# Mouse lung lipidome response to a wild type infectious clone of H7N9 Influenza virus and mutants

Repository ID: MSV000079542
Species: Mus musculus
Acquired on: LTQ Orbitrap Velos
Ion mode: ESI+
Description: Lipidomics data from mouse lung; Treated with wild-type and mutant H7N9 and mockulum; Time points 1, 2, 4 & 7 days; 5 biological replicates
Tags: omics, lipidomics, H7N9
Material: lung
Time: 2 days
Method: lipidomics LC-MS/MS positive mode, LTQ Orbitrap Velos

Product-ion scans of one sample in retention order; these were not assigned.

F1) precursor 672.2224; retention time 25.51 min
237.0624 27
281.0468 6
297.0236 6
299.0810 2
311.1197 2
355.0845 18
371.1073 4
373.0055 2
386.9918 4
577.0971 25
584.4712 3
593.1163 4
595.1408 11
607.9034 3
609.1146 100
609.8298 5
612.5228 3
627.2820 2
637.5068 2
653.7244 2
654.6199 5
655.5287 2

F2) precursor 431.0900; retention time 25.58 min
98.9842 30
147.0656 4
149.0448 51
150.0437 8
151.0415 17
161.0360 6
167.0552 11
169.0518 3
208.9529 4
225.0427 6
227.0394 5
311.2942 33
312.2974 4
326.9836 11
341.0174 15
342.0182 17
343.0155 65
344.9955 4
359.0284 21
360.0290 26
361.0259 100
431.0852 4

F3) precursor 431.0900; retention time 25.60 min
311.2509 5
312.2367 1
318.8492 3
320.8795 6
340.9886 21
341.9952 33
342.9754 100
360.0601 1
360.9743 2
414.9926 2

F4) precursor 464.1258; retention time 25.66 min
99.0999 4
113.0468 4
122.9707 4
151.0720 3
310.3542 4
334.2545 4
355.3162 3
363.2384 3
383.3778 3
391.2341 3
401.2410 10
403.7430 3
404.4311 6
405.3145 3
406.4638 4
408.0820 6
419.2412 44
428.2615 3
445.3370 17
446.2908 45
447.1218 100
448.3510 3

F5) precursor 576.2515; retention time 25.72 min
185.0394 9
263.2536 8
274.2116 10
339.3636 8
381.2915 12
384.4118 17
386.3127 12
445.1339 9
478.3348 10
495.1573 10
500.2461 11
502.2421 9
513.4454 18
516.2994 20
518.4696 14
530.6171 12
531.3451 17
540.4345 11
541.3677 8
557.7448 13
558.4474 73
559.3862 100

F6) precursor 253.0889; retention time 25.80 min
113.1124 4
121.0944 5
123.0884 5
141.0504 6
147.0504 5
151.1355 7
165.1707 7
169.1378 9
175.1681 3
189.1992 3
193.0650 20
195.0045 52
197.1159 10
198.2394 4
207.1109 13
209.1168 7
210.9696 94
211.9843 5
217.1843 20
224.8363 3
235.1512 100
236.1862 3

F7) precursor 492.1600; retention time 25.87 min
123.1276 1
289.2369 6
297.3102 2
338.3786 10
362.3293 3
403.3163 2
404.0894 4
418.3663 1
429.3875 3
430.3614 1
432.2629 2
434.3360 2
447.3063 100
448.2978 1
456.3757 2
457.3703 2
464.4521 2
473.4631 5
474.5128 37
475.4827 4
476.2291 1
483.6967 1

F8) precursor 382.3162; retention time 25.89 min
103.0576 100
175.0271 55
201.1117 1
220.0956 5
227.1318 2
253.1477 2
282.0721 2
284.3478 3
296.2025 2
308.2394 3
319.2878 2
322.2331 7
323.3953 3
324.0863 3
337.0912 24
338.0952 3
339.1918 2
341.1239 4
346.2446 2
347.2633 3
364.3393 31
365.3204 16

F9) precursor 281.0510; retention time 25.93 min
104.9825 5
109.0914 5
123.1407 8
139.0932 3
141.0995 4
151.0882 4
153.1556 4
169.2049 6
193.1895 5
195.0448 5
207.1921 3
221.1287 99
223.0879 9
225.1720 5
227.1479 4
235.1288 7
237.1764 5
239.1232 5
245.1804 26
262.2280 4
263.2113 100
264.0859 12

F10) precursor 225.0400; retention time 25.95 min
99.0710 4
109.1405 4
125.0442 3
137.0908 7
139.1571 3
143.1126 3
151.0450 4
155.0876 2
161.1422 5
163.1337 4
165.1329 11
166.1180 4
167.2130 7
169.1646 3
179.0907 15
183.1053 22
189.2059 10
197.2311 7
207.1186 84
208.1184 6
208.9823 100
210.7626 5

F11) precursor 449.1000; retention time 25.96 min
97.1014 6
98.8893 5
108.8679 6
109.1002 6
117.0100 25
147.0210 9
197.0582 7
227.1917 6
243.0186 19
259.9474 5
294.3150 100
295.3195 37
335.4172 6
355.1165 6
390.2571 5

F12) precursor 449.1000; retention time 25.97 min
151.1116 6
242.9441 69
243.8171 6
285.1878 6
290.1791 6
291.1409 14
295.2902 20
319.2694 6
361.3078 7
386.2748 7
389.3988 18
391.3631 12
393.0294 31
403.2919 8
404.3300 33
413.1921 6
417.3070 24
430.3797 20
431.2618 100
432.0202 18
433.0874 87
440.4608 13

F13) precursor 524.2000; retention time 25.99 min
184.0562 22
307.2602 4
339.2492 7
381.4716 2
419.2342 1
421.3885 1
443.4597 1
445.2783 3
446.1655 4
447.1541 41
447.9936 2
448.7094 1
459.4377 1
461.3542 5
466.1218 2
469.1949 2
478.8124 4
479.4363 9
505.4159 7
506.4210 100
507.4698 5

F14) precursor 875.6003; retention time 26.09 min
525.4315 3
575.5896 4
577.5269 3
619.3153 2
635.9237 3
649.6058 3
690.6671 27
703.3927 3
715.4761 3
734.5625 3
761.6528 15
787.7142 4
788.6115 8
799.4633 3
815.6379 4
816.9062 15
817.6188 100
819.6987 3
839.4746 3
840.5739 3
857.5553 20
858.5354 9

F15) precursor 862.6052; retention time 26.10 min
107.0281 3
110.0205 5
120.9659 16
136.0692 3
159.8058 3
184.0728 24
206.8535 3
207.9976 100
213.8336 3
219.1746 11
255.9105 3
336.1921 11
406.2862 3
436.0464 3
467.1738 3
554.3506 5
628.6408 3
635.6907 3
655.5630 20
677.5471 18
775.5203 14
854.7026 3

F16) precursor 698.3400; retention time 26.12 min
99.0265 15
147.1171 5
153.1842 3
153.9455 3
184.0734 7
255.0219 4
274.1343 3
329.0968 22
353.0018 12
385.1534 4
409.0625 31
436.7462 2
485.0971 11
501.2686 3
509.0185 2
541.1560 100
597.2187 97
598.4091 2
653.2809 17
668.0646 3

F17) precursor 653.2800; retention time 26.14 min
99.0264 2
329.0972 12
353.0010 1
385.1594 3
409.0635 8
485.0946 3
541.1568 44
597.2194 100
653.2823 60

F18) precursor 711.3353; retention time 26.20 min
335.2240 3
369.3358 13
409.3368 5
441.4217 5
455.3529 4
508.2261 8
526.3195 6
537.2667 5
565.3072 4
570.5375 4
577.4180 5
613.5272 17
619.4664 5
635.5951 5
637.4967 6
638.4310 9
648.6473 8
651.4822 11
653.3751 100
666.2174 13
693.4833 29
694.3966 5

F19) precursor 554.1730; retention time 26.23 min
100.1118 8
152.1414 2
184.0739 3
188.8635 2
199.1325 78
211.9958 2
238.0626 2
311.2940 100
546.4082 2

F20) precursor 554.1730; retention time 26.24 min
199.0526 54
311.2535 100
424.3742 7
431.0858 7
451.3811 5
463.3223 5
465.6577 6
473.4426 10
477.7010 6
490.4088 5
491.4353 36
494.3430 8
496.2190 13
498.3694 5
507.6200 8
508.5015 14
509.4391 58
517.8741 5
522.3715 6
535.5707 12
536.3926 42
537.3778 33

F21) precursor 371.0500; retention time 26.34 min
116.9680 15
118.9835 2
159.0148 3
161.0303 2
184.8555 1
192.8973 2
195.0358 100
252.9548 2
268.9495 9
285.0095 2
295.0016 1
310.9968 10
329.0072 12
353.0435 5
355.0699 2
371.0547 6

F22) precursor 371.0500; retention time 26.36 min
111.0832 2
129.0020 12
146.9897 9
195.0121 20
241.1206 9
252.8718 3
259.1542 40
281.2868 3
283.2200 3
286.9492 2
294.9961 9
311.0273 6
312.0160 2
313.0789 2
325.2021 3
326.3316 4
329.0205 89
330.0602 3
352.2080 2
353.1988 21
354.4197 4
355.0830 100

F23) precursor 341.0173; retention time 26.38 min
109.1440 11
181.1572 11
249.0744 14
253.3047 24
255.1203 9
259.1004 9
263.3289 16
267.2404 50
280.3058 15
281.2586 100
283.0561 28
285.2626 23
296.3152 24
298.2444 12
299.3318 47
305.2319 24
309.3367 35
322.3849 15
323.2550 93
324.2957 13
325.0452 47
325.9790 42

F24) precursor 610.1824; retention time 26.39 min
149.0448 16
167.0551 2
184.0733 2
221.0839 28
225.0429 2
239.0947 14
266.9989 5
268.9798 2
281.0510 16
285.0096 31
299.0620 18
326.9651 1
344.9760 5
355.0694 100
373.0812 1
400.9841 13
415.0363 9
418.9951 7
425.3246 1
489.0542 2

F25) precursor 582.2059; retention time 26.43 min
206.9966 2
223.0998 6
355.0584 4
371.0533 100
371.6570 5
416.8712 2
429.0315 16
441.3094 3
447.0114 7
449.3695 1
477.2857 5
501.4506 2
505.0737 4
518.5901 3
519.3221 23
524.4318 2
525.3580 1
526.2081 12
537.2375 19
552.2830 1
564.2659 11
565.4861 7

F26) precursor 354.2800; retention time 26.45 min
103.0290 100
175.0519 70
266.9483 16
284.9970 1
309.0729 5
318.3432 2
336.2435 13
337.2106 37

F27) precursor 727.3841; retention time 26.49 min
369.1384 8
370.2740 8
447.2355 1
539.4813 1
552.5397 1
579.2476 2
597.5183 2
599.4075 2
607.7104 3
629.6249 9
653.4325 17
654.3362 100
655.3969 3
664.4559 2
667.5511 4
668.4530 3
669.4124 65
670.2719 2
682.8115 2
692.2188 3
708.6536 2
709.6669 7

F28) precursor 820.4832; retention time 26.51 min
536.2363 4
617.6998 5
633.8005 6
634.9307 5
635.6116 52
646.6072 3
679.6047 5
690.6543 5
696.6425 5
732.4601 4
733.5210 10
757.6573 4
761.2886 7
762.4049 4
773.4469 83
776.6049 6
784.7052 5
789.4362 100
790.6627 4
801.4524 7
802.5001 47
803.4739 14

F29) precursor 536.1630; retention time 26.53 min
104.1069 2
147.0655 3
149.0448 55
167.0551 12
221.0842 12
223.0634 11
225.0426 4
239.0945 6
281.0510 80
283.0284 2
297.0851 1
299.0616 100
326.9652 7
341.0175 11
344.9759 24
355.0691 2
359.0285 16
415.0365 48
417.8548 1
503.1087 2

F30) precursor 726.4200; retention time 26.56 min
126.0573 4
177.8861 5
181.0259 14
184.0737 12
219.9694 6
250.7501 5
290.8284 5
326.9554 5
330.8813 4
344.3886 4
355.1393 5
369.1827 100
376.2105 4
403.3123 6
420.8630 5
446.0796 5
447.1692 31
501.0498 5
543.4352 4
543.5015 5
621.3077 8
630.9523 5

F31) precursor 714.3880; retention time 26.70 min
147.1169 2
163.1113 3
172.1455 2
181.0258 35
184.0727 10
189.0308 4
219.1738 3
227.0470 6
245.0932 8
257.0575 3
283.1089 14
297.1257 3
313.1196 40
327.1344 2
339.1689 2
353.1902 2
369.1825 100
383.1986 2
501.1407 4
557.2058 50
613.2676 56
669.3310 15

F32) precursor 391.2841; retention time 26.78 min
71.0702 12
113.0630 34
123.0696 1
148.9360 96
166.9670 18
191.1564 1
237.2083 1
260.9431 27
279.0835 100
279.8325 1
294.3350 1
309.1783 1
331.2668 1
333.1386 1
345.2644 1
346.1906 1
349.2104 2
355.3412 1
373.3021 12
374.1858 2

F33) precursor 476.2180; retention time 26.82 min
169.0441 3
221.0222 8
246.2132 3
259.2670 3
263.3214 2
295.1104 6
341.1723 3
346.2527 4
355.2253 8
369.1653 20
371.0327 64
372.1278 3
402.4067 4
413.2687 8
416.3924 3
418.6808 5
420.2849 5
431.1313 11
441.2042 3
443.2348 5
458.4058 44
459.1716 100

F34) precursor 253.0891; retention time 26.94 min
123.1300 4
125.1316 4
137.1618 6
143.1134 3
151.1124 5
153.1067 3
155.1387 4
165.1349 5
167.0713 4
168.9639 9
175.0510 9
179.0784 4
193.1079 18
195.0778 50
196.2085 4
197.1400 14
207.1678 12
210.1323 5
211.0004 70
217.2398 16
225.1135 3
235.1537 100

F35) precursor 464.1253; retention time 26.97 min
157.1231 2
168.8757 3
178.0090 3
179.1218 3
334.1533 8
343.1832 2
358.9228 3
383.2678 4
390.2383 3
401.0427 10
403.4303 3
404.4077 4
406.4108 2
418.4330 3
419.3139 37
421.9702 3
427.5122 3
428.3447 5
429.2587 4
445.3518 35
446.3951 63
447.1295 100

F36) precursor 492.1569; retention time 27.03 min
141.0727 9
171.1402 2
289.1053 3
341.0561 1
342.0562 2
343.2346 2
362.3246 1
404.0943 2
429.2899 5
432.4061 3
433.4130 2
434.4168 4
445.6837 2
447.3003 100
448.2543 5
456.4956 2
459.3766 1
473.5096 10
474.3745 17
475.3626 6
476.1729 3
483.4162 2

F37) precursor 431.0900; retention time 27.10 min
98.9843 28
147.0656 2
149.0449 27
150.0436 4
151.0417 9
167.0551 6
169.0519 2
208.9530 11
210.9500 5
225.0424 3
227.0391 2
311.2942 5
320.9206 2
326.9846 3
341.0177 13
342.0186 13
343.0158 63
344.9693 2
359.0284 17
360.0291 18
361.0262 100
431.0869 22

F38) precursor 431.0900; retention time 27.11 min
208.8092 1
237.1157 1
311.2950 4
318.8761 5
320.8812 11
340.9875 17
341.9906 21
342.9658 100
358.9987 1
360.9328 3
385.2849 1
413.3065 2
414.9655 11

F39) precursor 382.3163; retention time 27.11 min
100.1127 4
103.0754 100
375.1952 5
382.3107 11

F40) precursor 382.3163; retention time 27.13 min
102.9970 100
128.0654 2
151.1418 2
175.0161 40
175.9325 2
192.2081 2
207.2491 1
252.2046 1
261.2751 1
269.9566 2
309.2354 2
322.1832 4
323.2091 3
333.9001 2
336.2919 6
337.2135 19
341.2608 2
346.3926 3
347.3800 3
354.2237 1
364.2805 20
365.3226 9

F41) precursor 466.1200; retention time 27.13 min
96.9617 2
97.0649 4
100.1117 3
109.1016 3
111.1162 2
123.0804 3
285.1634 2
294.3153 100
296.2377 2
299.3529 2
312.3256 29
392.2946 8
396.1420 2
401.3080 3
448.3166 11
452.2628 2

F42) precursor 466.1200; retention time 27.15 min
99.0599 2
123.1147 3
157.0591 1
312.3324 25
336.2285 2
385.2250 2
391.3793 2
403.3541 5
406.4300 3
407.6507 2
408.3878 4
419.4900 3
421.3575 25
423.3048 2
429.3608 1
430.7540 2
431.5176 2
433.4683 1
447.4057 13
448.3344 100
449.1668 27
449.9311 3

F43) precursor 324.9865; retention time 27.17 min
123.0915 11
137.1505 4
153.0780 4
193.1490 5
209.2062 4
211.2469 4
213.1382 5
235.2614 5
248.9851 4
250.2446 5
265.3162 17
267.1444 5
268.1819 9
269.1605 9
280.2859 8
281.2085 10
283.1975 8
289.2785 8
293.3310 5
306.1991 20
307.2475 100
308.2957 6

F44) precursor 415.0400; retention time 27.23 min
267.2258 4
311.3015 4
325.2723 3
326.9142 100
327.8892 11
337.3704 7
339.0169 3
341.0984 7
344.8146 4
351.2777 9
352.3669 5
354.2881 6
355.1714 15
359.2698 6
369.2155 10
370.2526 19
372.9866 17
374.3027 8
379.0979 4
396.6974 12
397.4148 22
398.9658 3

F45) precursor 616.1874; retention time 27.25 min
269.1725 12
331.2809 13
359.2253 14
415.0759 14
453.4316 14
472.4373 11
477.2109 17
483.3174 11
493.1655 21
507.2477 24
517.4844 15
518.5471 16
535.4841 13
553.3431 100
558.5237 31
571.4517 15
580.6287 12
597.5962 32
598.4996 86
599.4580 92
606.9291 39
607.5688 27

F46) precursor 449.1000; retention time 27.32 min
141.1145 4
142.0755 5
195.0430 4
239.1982 4
277.1549 4
289.3179 6
291.1122 5
309.1310 6
364.8906 4
375.1493 8
385.3130 5
386.2498 5
389.2878 17
390.8333 9
393.0880 14
403.3623 8
404.2844 20
414.2477 5
431.1526 100
432.0458 6
433.1379 31
446.0594 4

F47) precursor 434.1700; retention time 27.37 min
237.0419 31
311.1409 2
322.8994 2
345.1057 1
346.0967 2
384.4575 3
385.0767 100
385.7299 5
389.2342 2
415.4444 3
416.9785 38
417.9824 2

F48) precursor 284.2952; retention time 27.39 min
102.0975 11
149.0928 7
156.1216 6
158.1280 10
166.0560 12
193.0200 15
197.1351 6
198.1445 6
200.2467 12
203.0061 8
210.0645 7
223.0580 6
228.1460 15
239.1099 88
239.8953 7
242.0621 33
248.0916 9
249.1506 19
256.2486 10
266.1082 90
267.0106 100
267.9547 13

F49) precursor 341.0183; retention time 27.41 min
95.1331 7
121.1269 8
123.1525 27
209.0440 11
242.0891 8
266.1740 9
267.2365 28
269.1711 8
281.2556 61
283.1367 16
285.2787 28
295.1992 12
296.1371 16
298.2437 11
299.2433 43
305.3320 18
309.2220 8
322.2083 54
323.2407 100
324.1926 16
325.0362 60
326.0046 26

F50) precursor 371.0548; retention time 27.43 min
111.0637 2
129.0535 15
146.9270 9
161.0631 3
194.9584 21
203.0293 3
237.1316 2
241.0843 14
259.1073 44
268.1931 4
268.9749 4
283.1478 2
295.0096 10
310.8584 13
313.1622 4
325.1905 5
326.2222 4
328.9513 95
329.8067 5
353.1040 26
354.2411 3
355.0359 100

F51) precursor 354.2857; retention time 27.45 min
103.0218 100
123.1158 1
175.0464 69
266.9883 10
294.2729 1
296.2534 1
309.2830 4
318.3026 2
336.2243 12
337.1621 35

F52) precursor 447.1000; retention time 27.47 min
93.8895 22
109.1023 23
125.0247 18
149.0232 83
171.1894 22
174.1983 25
343.0143 71
361.0259 100
388.7809 24
402.2279 43
416.4389 25

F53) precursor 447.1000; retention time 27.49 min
99.1150 10
139.0560 2
141.0573 68
149.0110 6
166.9646 3
281.1018 3
289.0819 81
307.1708 22
343.1532 3
383.4259 2
384.3894 4
387.0258 5
389.0900 6
401.4866 5
402.2002 8
403.0402 2
411.3893 2
415.2520 3
428.4751 4
429.2621 34
430.1592 10
431.1180 100

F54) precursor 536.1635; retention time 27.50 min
100.1123 1
147.0656 5
149.0448 57
167.0553 11
221.0840 12
223.0633 10
225.0426 4
239.0948 6
281.0511 82
283.0303 1
299.0617 100
326.9655 7
341.0178 10
344.9761 26
355.0699 3
359.0284 16
395.3513 1
415.0363 40
417.8554 1
503.1078 1

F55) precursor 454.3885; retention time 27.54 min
95.1060 7
107.0402 1
117.0847 1
135.0015 100
153.0448 1
260.0943 1
341.2285 1
351.3206 2
355.2344 1
356.1079 1
373.3723 2
391.2285 63
394.2586 3
395.1297 2
396.2344 3
409.2729 25
418.4343 1
419.3170 2
436.3146 13
437.3717 11

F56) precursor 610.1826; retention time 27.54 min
149.0448 19
167.0551 3
221.0839 30
225.0425 2
239.0945 10
266.9984 5
268.9787 1
281.0510 15
285.0094 29
299.0614 20
326.9654 2
339.0407 2
344.9763 4
355.0694 100
359.0319 1
373.0775 1
400.9846 10
415.0355 9
418.9946 7
425.3255 2
489.0570 2

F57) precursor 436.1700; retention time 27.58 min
100.1308 2
237.0852 9
238.0645 5
239.0179 16
306.2239 1
322.9524 2
324.0964 1
324.9147 3
373.2762 3
374.2254 1
375.4404 2
376.4229 1
377.2736 1
378.2486 2
386.2129 3
387.0927 100
388.0804 2
391.2178 80
400.0240 1
417.3221 5
418.3733 18
419.1227 39

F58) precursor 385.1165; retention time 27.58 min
95.0861 1
101.0595 1
103.0754 4
104.0789 1
149.0448 14
163.0603 100
167.0552 2
181.0709 28
237.0788 5
281.0510 17
297.0463 4
299.0617 24
324.3260 24
385.1175 3

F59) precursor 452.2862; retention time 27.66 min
238.1407 2
258.2025 3
279.3146 3
310.3218 3
355.2996 2
371.1879 4
378.2564 3
382.4118 3
389.3208 15
391.4477 3
392.2433 6
393.0867 4
394.1928 4
395.1393 3
396.1958 2
407.2532 100
416.4439 3
417.4305 5
434.2466 48
435.3729 22
443.4204 2
452.2887 3

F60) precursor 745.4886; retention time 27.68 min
184.1248 11
191.0482 55
325.2299 8
410.1918 21
452.3616 5
508.3634 13
532.3674 23
588.4042 27
604.7074 16
643.2922 7
644.4551 100
647.6442 12
658.2882 9
671.5172 7
684.3884 6
685.8103 6
689.4360 6
699.5703 15
700.4545 100
710.1658 5
727.4457 28
728.5245 8

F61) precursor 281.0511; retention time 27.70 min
105.0253 6
123.0303 7
125.0997 7
139.0678 2
151.0098 2
153.1241 3
165.1271 6
169.0683 3
183.1917 3
193.1454 8
206.1063 3
207.0733 7
221.1628 33
223.1820 11
225.1931 7
233.0924 3
235.1693 20
239.1078 6
245.2638 15
253.2333 8
263.1196 100
264.1323 13

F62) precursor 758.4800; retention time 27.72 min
183.9989 100
281.0168 84
282.0341 9
299.0065 4
341.0571 18
355.1308 9
415.0500 5
429.0511 48
430.1517 6
503.0868 79
504.1755 15
573.5500 8
617.5530 8
641.5891 4
660.6768 4
695.4979 4
698.6815 6
699.4972 15
700.4229 4
739.9468 8
740.6112 17
741.4329 9

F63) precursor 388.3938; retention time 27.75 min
137.0494 2
163.0775 3
164.0027 1
165.0642 2
267.1827 1
283.2059 1
284.0562 1
285.2270 1
307.1009 2
309.0801 1
325.1873 14
326.1649 1
328.2752 1
330.1536 1
331.8173 1
343.2498 16
344.1518 1
352.2855 1
370.2749 6
371.2377 11
372.3332 1
388.3886 100
